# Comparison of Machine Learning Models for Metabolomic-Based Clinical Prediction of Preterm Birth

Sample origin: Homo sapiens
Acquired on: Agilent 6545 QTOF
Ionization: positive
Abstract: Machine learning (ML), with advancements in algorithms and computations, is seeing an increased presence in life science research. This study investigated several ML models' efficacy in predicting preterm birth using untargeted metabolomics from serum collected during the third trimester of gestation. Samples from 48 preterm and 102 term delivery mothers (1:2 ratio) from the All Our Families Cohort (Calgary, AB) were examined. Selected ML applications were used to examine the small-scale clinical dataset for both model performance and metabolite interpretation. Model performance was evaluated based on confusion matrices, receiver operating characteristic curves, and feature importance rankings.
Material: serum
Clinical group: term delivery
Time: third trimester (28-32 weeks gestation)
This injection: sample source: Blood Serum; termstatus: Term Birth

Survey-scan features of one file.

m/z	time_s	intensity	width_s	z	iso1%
302.231	373	2.6e3	4	1	18
361.218	374	1.6e3	3	-	-
312.178	374	7.9e2	4	-	-
434.246	374	1.2e3	7	2	42
477.265	374	1.6e3	10	-	-
236.128	375	1.2e3	3	-	-
249.109	375	2.4e3	7	1	14
237.109	375	2.9e3	4	-	-
221.114	376	5.6e3	4	1	11
341.192	376	1.3e3	3	-	-
305.135	376	9.6e2	5	-	-
331.171	376	7.8e2	3	-	-
260.125	376	1.1e3	4	-	-
180.048	376	1.1e3	4	-	-
590.408	376	9.2e2	9	1	32
456.260	377	7.7e2	7	2	53
521.291	377	1.9e3	9	1	24
144.138	378	5.1e3	3	1	8
205.083	378	2.4e3	4	-	-
355.171	378	1.3e3	4	-	-
359.202	378	1.0e3	4	-	-
303.119	379	5.1e3	4	-	-
267.120	379	3.3e3	4	1	14
291.119	379	2.2e3	4	1	17
105.033	379	1.1e3	3	-	-
242.174	380	1.1e3	3	-	-
149.060	380	1.7e3	4	-	-
223.093	380	1.4e3	4	-	-
247.130	380	1.0e3	6	-	-
302.031	380	8.9e2	3	-	-
341.156	380	2.8e3	4	1	16
247.093	380	1.8e3	4	-	-
233.114	380	1.6e3	17	-	-
133.064	380	1.0e3	4	-	-
326.981	380	9.0e2	3	-	-
339.176	380	1.8e3	5	1	18
565.317	380	1.5e3	10	1	29
281.135	380	1.2e3	12	-	-
405.244	380	8.2e2	3	-	-
499.249	381	3.6e3	4	1	22
96.960	381	8.2e2	92	-	-
353.203	381	2.7e3	8	2	34
363.215	381	1.1e3	4	-	-
215.104	381	9.0e2	4	-	-
209.114	382	3.7e3	5	1	13
683.417	382	3.2e3	8	1	31
279.156	382	1.1e3	11	1	24
222.146	383	3.4e3	8	-	-
252.156	383	2.2e3	3	-	-
299.145	383	1.1e3	4	-	-
235.093	383	2.2e3	4	-	-
609.343	383	1.4e3	9	-	-
375.718	384	1.1e3	9	-	-
197.115	384	8.3e2	4	-	-
727.442	385	1.6e3	8	-	-
375.216	385	3.4e3	8	1	10
252.122	386	1.9e3	3	-	-
192.107	386	1.5e3	14	-	-
239.125	386	1.2e3	5	-	-
389.249	386	3.7e3	7	1	18
134.096	386	3.2e3	3	-	-
653.369	386	1.1e3	9	-	-
293.135	387	2.1e3	5	-	-
122.096	387	1.7e3	5	-	-
277.140	387	1.6e3	14	-	-
397.229	387	3.3e3	9	1	10
243.156	387	2.4e3	4	1	13
369.150	387	1.3e3	5	-	-
105.033	387	7.9e2	3	-	-
246.242	388	4.6e3	3	1	13
195.099	388	1.0e3	6	-	-
394.751	388	7.9e2	8	2	45
104.038	388	7.9e2	11	-	-
250.141	388	8.2e2	5	-	-
397.731	389	1.2e3	7	2	27
341.191	389	8.3e2	4	-	-
433.276	389	3.3e3	8	1	20
340.208	389	9.5e2	4	-	-
367.135	390	5.7e3	3	1	14
107.085	390	9.4e2	13	-	-
419.242	390	2.6e3	8	2	37
314.231	391	1.3e3	5	-	-
399.146	391	1.0e3	3	-	-
216.195	391	3.7e3	3	1	14
477.302	391	5.8e3	9	1	18
214.143	391	3.4e3	3	1	15
441.255	391	2.0e3	8	2	48
302.031	391	1.1e3	4	-	-
107.967	391	8.1e2	49	-	-
219.174	392	1.5e3	4	-	-
279.203	393	1.2e3	3	-	-
237.145	393	3.3e3	9	1	16
287.181	393	2.3e3	5	-	-
151.111	393	8.3e2	16	-	-
291.119	394	2.6e3	4	1	15
463.268	394	1.6e3	7	2	54
382.205	394	9.9e2	9	-	-
280.187	394	3.1e3	5	1	14
235.094	394	8.8e2	4	-	-
205.122	395	4.3e3	4	1	13
404.219	395	9.1e2	8	-	-
121.089	395	2.5e3	4	-	-
263.124	396	1.9e3	8	-	-
485.281	396	1.3e3	7	-	-
224.127	396	5.8e3	4	1	13
267.120	396	1.9e3	5	-	-
193.120	397	5.8e3	4	-	-
243.158	397	4.5e3	3	1	14
560.398	397	8.7e2	9	-	-
305.133	397	3.1e3	3	1	18
150.062	397	1.3e3	4	-	-
426.231	397	1.0e3	7	-	-
261.169	398	4.7e3	3	1	14
331.208	398	4.6e3	7	1	14
170.575	398	2.3e3	4	2	21
328.180	398	1.5e3	10	-	-
507.294	398	8.8e2	7	2	52
214.143	398	3.9e3	3	1	12
352.172	399	1.1e3	3	-	-
269.114	399	2.8e3	4	1	16
281.135	400	1.4e3	4	-	-
604.424	400	9.2e2	10	-	-
257.135	400	1.1e3	6	-	-
231.098	401	1.7e3	4	-	-
209.116	401	2.8e3	4	1	11
313.161	401	1.0e3	7	-	-
331.150	401	2.6e3	4	1	20
135.080	401	9.6e2	4	-	-
285.166	402	2.4e3	7	1	14
170.154	402	3.3e3	3	1	14
248.128	403	1.5e3	4	-	-
183.101	403	1.0e3	12	-	-
375.234	404	3.7e3	5	-	-
360.210	404	3.6e3	8	2	35
356.278	404	2.8e3	3	1	19
538.973	404	7.8e2	4	-	-
535.307	404	1.3e3	9	1	40
263.161	404	1.1e3	4	-	-
546.312	404	8.0e2	4	3	67
697.433	404	4.0e3	9	1	32
547.137	404	9.6e2	3	-	-
271.114	404	9.2e2	6	-	-
539.800	404	8.5e2	3	-	-
554.476	405	8.4e2	4	3	65
554.642	405	8.3e2	4	-	-
553.649	405	8.1e2	4	-	-
379.746	405	8.7e2	8	2	37
301.161	405	1.9e3	7	1	16
208.133	405	1.3e3	6	-	-
207.098	405	1.1e3	4	-	-
561.813	405	9.9e2	3	3	58
382.224	406	4.3e3	9	2	37
269.171	406	1.4e3	3	-	-
247.130	406	1.3e3	11	-	-
561.153	406	1.1e3	3	-	-
568.984	406	7.9e2	3	3	117
406.218	406	2.6e3	8	-	-
560.987	406	9.8e2	4	3	56
199.132	406	8.1e2	3	-	-
741.458	406	2.0e3	8	-	-
569.150	406	1.1e3	4	3	73
148.562	406	9.8e2	4	-	-
568.323	406	8.6e2	5	3	67
340.210	406	7.9e2	4	-	-
261.108	407	1.6e3	4	-	-
579.333	407	1.5e3	9	-	-
583.826	407	1.2e3	4	2	38
576.488	407	1.0e3	3	3	65
323.182	407	1.8e3	4	1	16
575.662	407	1.1e3	3	3	62
568.491	407	9.6e2	4	-	-
404.237	407	4.5e3	9	1	14
237.145	407	3.3e3	4	-	-
419.259	407	2.1e3	6	1	18
237.109	407	1.9e3	8	1	15
334.236	407	1.1e3	3	1	23
158.153	407	9.4e2	4	-	-
123.080	408	1.1e3	21	-	-
591.163	408	8.9e2	4	3	76
583.000	408	8.2e2	4	3	73
329.192	408	2.7e3	7	1	18
281.135	408	1.4e3	4	1	22
598.502	408	9.6e2	4	3	65
415.259	408	7.9e2	9	-	-
597.675	408	7.9e2	4	3	60
193.120	409	4.9e3	4	-	-
267.119	409	1.4e3	4	-	-
785.484	409	1.1e3	9	1	35
401.759	409	1.0e3	8	2	47
583.166	409	8.2e2	4	-	-
404.739	409	1.8e3	9	-	-
423.772	409	1.2e3	9	-	-
612.351	409	9.4e2	3	-	-
210.146	409	8.8e2	3	-	-
217.080	409	8.5e2	4	-	-
605.012	409	8.2e2	4	3	60
277.104	410	3.6e3	4	1	13
345.187	410	1.6e3	5	-	-
126.548	410	8.7e2	4	-	-
667.386	410	1.1e3	11	-	-
426.250	410	3.7e3	9	2	46
457.202	410	1.3e3	3	1	20
623.359	410	1.3e3	11	-	-
448.263	411	3.2e3	8	-	-
292.189	411	2.4e3	5	-	-
271.189	411	2.1e3	4	1	16
164.077	411	1.6e3	4	-	-
373.218	411	1.6e3	8	1	21
211.595	411	1.4e3	6	-	-
437.272	411	7.9e2	7	-	-
219.174	411	1.7e3	3	-	-
289.200	411	1.2e3	4	-	-
463.285	411	1.1e3	7	-	-
448.764	412	1.5e3	8	-	-
445.785	412	9.6e2	9	2	58
184.590	412	9.2e2	4	-	-
470.777	412	1.1e3	8	-	-
711.411	413	8.5e2	8	-	-
327.177	413	5.6e3	5	1	14
467.798	413	8.6e2	8	-	-
492.791	413	8.4e2	9	-	-
205.120	413	1.7e3	6	-	-
501.229	413	1.1e3	3	-	-
308.184	413	8.4e2	4	-	-
264.157	414	2.7e3	3	-	-
470.276	414	2.5e3	8	1	18
389.213	414	2.2e3	7	1	16
337.124	414	3.8e3	4	1	16
492.289	414	1.9e3	8	-	-
262.141	415	1.5e3	3	-	-
473.234	415	1.5e3	4	1	23
195.138	415	3.2e3	5	1	14
238.146	415	2.4e3	4	-	-
230.175	415	1.8e3	5	-	-
514.302	415	1.3e3	9	2	54
302.044	415	2.1e3	4	1	15
287.080	415	1.9e3	4	-	-
215.164	415	9.8e2	4	-	-
125.096	416	6.1e3	3	1	10
157.123	416	4.8e3	3	1	10
203.127	416	3.4e3	3	-	-
142.056	416	2.7e3	4	-	-
471.193	416	2.5e3	3	1	22
465.176	416	1.4e3	3	1	22
355.172	416	9.6e2	4	-	-
271.151	416	8.7e2	4	-	-
459.165	416	8.1e2	3	-	-
367.172	416	7.9e2	6	-	-
274.049	416	7.8e2	4	-	-
133.051	416	7.7e2	4	-	-
132.549	416	5.7e3	4	-	-
282.101	416	2.9e3	4	-	-
112.036	416	2.9e3	4	-	-
153.091	416	2.9e3	4	-	-
107.086	416	2.6e3	4	-	-
298.073	416	1.5e3	3	-	-
288.154	416	1.3e3	3	-	-
458.158	416	1.2e3	3	-	-
411.227	416	1.1e3	11	2	48
545.255	416	8.2e2	3	-	-
162.068	416	8.2e2	4	-	-
223.132	416	7.8e2	6	-	-
91.054	416	1.4e3	4	-	-
490.274	416	9.0e2	2	-	-
417.244	416	8.9e2	8	-	-
167.065	417	9.1e2	4	-	-
135.080	417	4.0e3	4	-	-
223.094	417	2.4e3	4	1	22
198.185	417	1.1e3	4	-	-
309.061	417	8.5e2	5	-	-
326.051	417	7.8e2	6	-	-
339.176	417	1.5e3	6	1	25
328.247	417	1.1e3	4	-	-
536.315	417	1.0e3	9	2	52
218.070	417	9.8e2	3	-	-
124.036	417	8.1e2	3	-	-
295.151	418	2.8e3	7	1	16
195.065	418	8.8e2	4	-	-
251.161	418	3.5e3	11	1	21
423.197	418	3.1e3	4	1	18
137.523	418	2.5e3	4	-	-
355.208	418	1.2e3	4	-	-
279.038	419	2.8e3	3	-	-
433.240	419	1.8e3	8	-	-
316.247	419	1.4e3	3	-	-
455.253	419	8.2e2	9	2	46
193.120	419	2.3e3	7	-	-
337.161	420	5.1e3	4	1	16
265.104	420	4.2e3	4	1	13
477.265	420	9.9e2	7	-	-
209.151	421	8.2e2	5	-	-
253.140	422	1.9e3	5	1	20
186.148	423	3.8e3	3	1	12
483.255	423	2.4e3	4	1	22
233.114	424	2.3e3	4	1	13
491.317	424	1.5e3	8	-	-
337.197	424	8.5e2	4	-	-
381.187	424	1.2e3	5	-	-
237.165	424	1.0e3	8	-	-
245.113	424	8.7e2	4	-	-
292.152	425	3.9e3	3	-	-
119.085	425	1.7e3	4	-	-
214.180	425	9.7e2	8	-	-
383.202	425	8.9e2	5	-	-
195.039	425	8.0e2	3	-	-
579.369	425	3.6e3	9	1	30
535.343	425	2.5e3	9	-	-
421.181	425	1.6e3	3	1	21
235.027	425	1.4e3	4	-	-
447.291	425	1.4e3	7	-	-
223.130	425	1.2e3	6	-	-
331.150	425	1.0e3	5	-	-
291.119	425	9.7e2	4	-	-
246.021	425	8.0e2	3	-	-
189.022	425	2.8e3	3	-	-
230.048	425	2.2e3	4	-	-
133.064	425	1.9e3	4	-	-
151.075	425	1.3e3	4	-	-
624.399	425	1.2e3	9	1	20
291.018	425	1.2e3	4	-	-
254.172	425	8.8e2	7	-	-
276.053	425	8.6e2	4	-	-
279.156	426	4.4e3	4	1	17
221.114	426	1.1e3	5	-	-
253.104	426	2.3e3	4	-	-
251.124	426	1.7e3	6	-	-
276.198	426	8.5e2	3	-	-
315.177	426	4.4e3	4	1	17
191.163	426	9.8e2	4	-	-
585.269	427	9.8e2	3	1	40
623.396	427	4.9e3	9	-	-
367.720	428	1.3e3	6	-	-
711.448	428	3.3e3	9	-	-
327.176	428	1.7e3	3	1	20
142.976	428	8.2e2	13	-	-
667.422	429	5.2e3	8	1	29
367.218	429	3.2e3	9	1	12
411.244	429	4.7e3	9	2	40
389.232	429	4.2e3	7	2	46
453.208	429	8.3e2	4	-	-
386.754	429	8.0e2	7	2	43
163.075	430	5.8e3	4	1	9
433.259	430	4.3e3	10	2	43
142.041	430	1.3e3	3	-	-
292.188	430	1.2e3	4	-	-
408.767	430	1.2e3	10	-	-
254.247	430	8.8e2	4	-	-
270.205	430	7.9e2	4	-	-
205.120	430	2.7e3	4	1	16
145.065	430	2.2e3	4	-	-
209.115	430	1.9e3	6	-	-
455.772	430	1.8e3	11	-	-
117.069	430	1.7e3	4	-	-
537.302	430	1.6e3	3	-	-
799.500	430	1.3e3	9	-	-
430.780	430	1.2e3	10	-	-
121.528	430	1.2e3	3	-	-
282.148	430	8.6e2	3	-	-
755.474	430	2.4e3	8	-	-
712.451	430	1.1e3	9	-	-
238.103	431	1.7e3	3	-	-
185.569	431	1.3e3	5	-	-
376.126	431	1.1e3	5	-	-
171.101	431	3.8e3	3	1	12
125.096	431	3.0e3	3	-	-
329.103	431	2.4e3	4	1	17
203.093	431	8.9e2	4	-	-
400.253	431	8.5e2	9	2	48
444.280	431	8.2e2	10	-	-
843.526	431	8.1e2	8	1	45
239.163	431	5.4e3	3	1	14
359.136	431	4.5e3	4	1	15
455.271	431	3.7e3	10	-	-
320.182	431	3.5e3	4	1	20
615.307	431	3.4e3	2	1	25
328.095	431	2.5e3	4	-	-
889.484	431	2.2e3	2	1	43
221.153	431	2.1e3	4	1	18
609.291	431	2.1e3	3	1	31
602.273	431	1.8e3	3	-	-
603.279	431	1.6e3	3	1	25
209.048	431	1.3e3	3	-	-
107.086	431	1.1e3	3	-	-
158.153	431	9.7e2	4	-	-
381.118	431	9.0e2	6	-	-
422.266	431	8.9e2	9	-	-
756.477	431	8.5e2	9	-	-
69.069	431	8.0e2	4	-	-
301.198	432	3.3e3	10	1	17
382.143	432	2.5e3	5	1	15
292.211	432	2.2e3	4	1	19
300.197	432	1.5e3	3	-	-
474.806	432	1.2e3	9	-	-
169.594	432	1.3e3	4	2	33
369.122	432	1.2e3	4	-	-
575.278	432	1.1e3	3	-	-
452.793	433	1.4e3	8	2	46
466.293	433	7.9e2	10	2	66
499.297	433	2.7e3	9	2	49
626.351	433	1.1e3	4	1	35
